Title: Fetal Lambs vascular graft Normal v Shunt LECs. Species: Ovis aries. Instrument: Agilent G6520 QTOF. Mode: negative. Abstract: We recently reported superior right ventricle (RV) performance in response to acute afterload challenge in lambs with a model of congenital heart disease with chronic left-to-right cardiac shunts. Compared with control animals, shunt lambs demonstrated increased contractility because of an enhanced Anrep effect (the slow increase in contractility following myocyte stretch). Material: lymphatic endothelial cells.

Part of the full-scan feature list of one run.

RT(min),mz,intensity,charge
17.53,466.022,1.8e3,-
17.54,424.010,1.0e3,-
17.54,196.874,9.6e2,-
17.54,222.025,8.8e2,-
17.56,785.064,2.4e3,-
17.56,763.062,2.2e3,1
17.56,444.038,1.7e3,1
17.56,1132.125,1.5e3,1
17.56,368.055,1.2e3,-
17.56,325.186,9.7e2,-
17.58,211.000,2.0e3,-
17.58,319.046,1.5e3,-
17.58,422.009,1.4e3,-
17.58,807.990,1.4e3,-
17.58,460.024,1.3e3,-
17.58,410.845,1.2e3,-
17.58,736.095,1.1e3,2
17.58,544.027,9.2e2,-
17.58,176.045,9.1e2,-
17.59,282.083,1.7e3,-
17.59,282.252,1.3e3,-
17.61,133.013,1.6e3,-
17.61,518.003,1.3e3,-
17.61,178.974,9.3e2,-
17.63,462.003,1.2e3,-
17.64,256.236,1.3e3,-
17.68,196.876,1.0e3,-
17.69,256.897,1.4e3,-
17.73,289.033,1.3e3,-
17.73,173.959,1.2e3,-
17.74,252.906,1.2e3,-
17.74,174.950,1.0e3,-
17.76,311.168,1.1e3,-
17.78,134.964,1.1e3,-
17.78,436.857,1.1e3,-
17.79,258.918,1.7e3,-
17.81,122.967,1.6e3,-
17.81,605.994,1.5e3,-
17.81,194.932,1.4e3,-
17.83,174.954,1.5e3,-
17.83,479.066,1.1e3,-
17.83,289.028,1.1e3,-
17.83,396.852,1.0e3,-
17.83,155.946,9.2e2,-
17.84,116.958,1.6e3,-
17.84,412.833,1.2e3,-
17.86,196.880,9.4e2,-
17.86,222.026,8.9e2,-
17.88,192.880,1.3e3,-
17.88,325.007,1.2e3,-
17.88,173.956,1.0e3,-
17.88,156.948,1.0e3,-
17.91,422.841,1.2e3,-
17.91,391.569,1.2e3,-
17.93,136.937,2.2e3,-
17.94,244.967,1.8e3,-
17.94,256.901,1.2e3,-
17.94,691.972,1.1e3,-
17.94,209.005,9.4e2,-
17.96,407.277,9.7e2,-
17.96,233.044,8.8e2,-
17.98,292.890,1.9e3,-
17.99,289.033,9.4e2,-
18.03,412.826,1.2e3,-
18.06,116.026,1.6e3,-
18.08,394.953,2.4e3,-
18.08,558.059,1.1e3,-
18.08,377.992,1.1e3,-
18.11,360.979,1.9e3,-
18.11,374.973,1.7e3,-
18.11,414.815,9.4e2,-
18.13,559.029,2.3e3,-
18.13,342.964,1.1e3,-
18.13,400.965,9.4e2,-
18.13,412.835,9.3e2,-
18.14,136.872,1.3e3,-
18.14,317.974,1.1e3,-
18.14,256.897,1.1e3,-
18.14,161.001,9.1e2,-
18.16,297.149,1.1e3,-
18.18,278.981,2.1e3,-
18.18,474.029,1.1e3,-
18.19,588.995,2.2e3,1
18.19,596.972,1.8e3,1
18.19,474.035,1.4e3,-
18.19,638.074,1.3e3,-
18.19,138.980,1.1e3,-
18.19,616.982,1.0e3,1
18.19,305.218,9.1e2,-
18.19,159.020,9.0e2,-
18.23,96.969,1.9e3,-
18.23,871.021,1.9e3,1
18.23,610.974,1.1e3,-
18.24,281.020,1.1e3,-
18.26,579.033,1.7e3,1
18.26,521.029,1.5e3,-
18.29,170.833,1.4e3,-
18.31,333.021,1.4e3,-
18.31,512.984,1.0e3,-
18.33,273.007,2.2e3,-
18.33,213.996,1.6e3,-
18.33,256.238,1.0e3,-
18.33,438.850,9.6e2,-
18.34,427.000,1.8e3,-
18.34,125.010,1.4e3,-
18.34,192.881,1.3e3,-
18.34,420.998,1.2e3,-
18.34,1062.033,1.0e3,1
18.34,254.999,9.2e2,-
18.36,141.016,1.7e3,-
18.36,436.859,1.0e3,-
18.38,979.021,1.0e3,-
18.39,978.051,1.8e3,-
18.39,171.138,1.3e3,-
18.39,236.995,1.3e3,-
18.41,972.056,1.2e3,1
18.41,176.978,1.1e3,-
18.43,410.849,1.1e3,-
18.43,657.975,1.0e3,-
18.43,278.944,9.1e2,-
18.44,241.979,1.4e3,-
18.46,824.054,1.9e3,1
18.46,692.012,1.6e3,-
18.46,764.546,1.2e3,-
18.46,1135.581,1.2e3,2
18.46,290.968,1.1e3,-
18.46,761.046,1.1e3,2
18.46,211.000,8.9e2,-
18.48,426.021,2.0e3,-
18.48,272.961,1.5e3,-
18.48,265.027,1.0e3,-
18.48,540.054,9.8e2,-
18.49,802.031,2.3e3,1
18.49,820.042,2.0e3,1
18.49,293.997,1.8e3,-
18.49,196.875,1.1e3,-
18.49,236.998,1.0e3,-
18.51,679.971,9.7e2,-
18.51,1176.232,8.9e2,-
18.56,972.024,1.6e3,-
18.56,176.976,1.0e3,-
18.56,414.816,9.8e2,-
18.58,952.022,1.9e3,-
18.58,194.877,1.5e3,-
18.59,1136.029,1.8e3,1
18.59,136.937,1.2e3,-
18.59,227.201,1.2e3,-
18.61,456.936,1.1e3,-
18.61,384.006,9.9e2,-
18.63,408.928,2.0e3,-
18.63,600.928,1.6e3,1
18.63,416.906,1.5e3,-
18.63,194.879,1.5e3,-
18.63,287.962,1.2e3,-
18.63,602.902,9.4e2,-
18.63,430.908,9.3e2,-
18.63,325.182,8.9e2,-
18.64,256.236,1.2e3,-
18.64,302.941,1.1e3,-
18.64,267.030,9.6e2,-
18.64,594.920,9.1e2,-
18.66,244.964,2.2e3,-
18.66,179.015,2.1e3,-
18.66,414.998,1.5e3,-
18.66,284.931,1.0e3,-
18.66,280.237,9.4e2,-
18.68,366.935,2.3e3,-
18.68,228.949,1.6e3,-
18.68,266.974,1.3e3,-
18.68,314.956,1.2e3,-
18.68,364.909,1.2e3,-
18.68,412.840,1.0e3,-
18.69,78.959,2.3e3,-
18.69,454.888,1.3e3,-
18.71,454.894,1.6e3,-
18.71,254.900,1.5e3,-
18.71,196.976,1.5e3,-
18.71,444.908,1.0e3,-
18.74,408.863,1.0e3,-
18.74,490.915,8.8e2,-
18.78,819.985,9.5e2,-
18.79,655.969,2.2e3,1
18.79,256.898,1.2e3,-
18.79,525.979,1.0e3,-
18.79,342.947,9.5e2,-
18.81,1061.015,1.4e3,1
18.81,237.002,1.0e3,-
18.81,649.967,1.0e3,-
18.83,193.024,1.8e3,-
18.83,545.972,1.3e3,-
18.83,115.077,1.2e3,-
18.83,341.941,1.1e3,-
18.83,202.026,1.0e3,-
18.83,702.047,9.5e2,-
18.83,1169.092,8.8e2,-
18.84,465.994,1.7e3,-
18.84,448.492,1.4e3,-
18.84,410.854,1.1e3,-
18.84,438.851,1.1e3,-
18.84,203.012,8.8e2,-
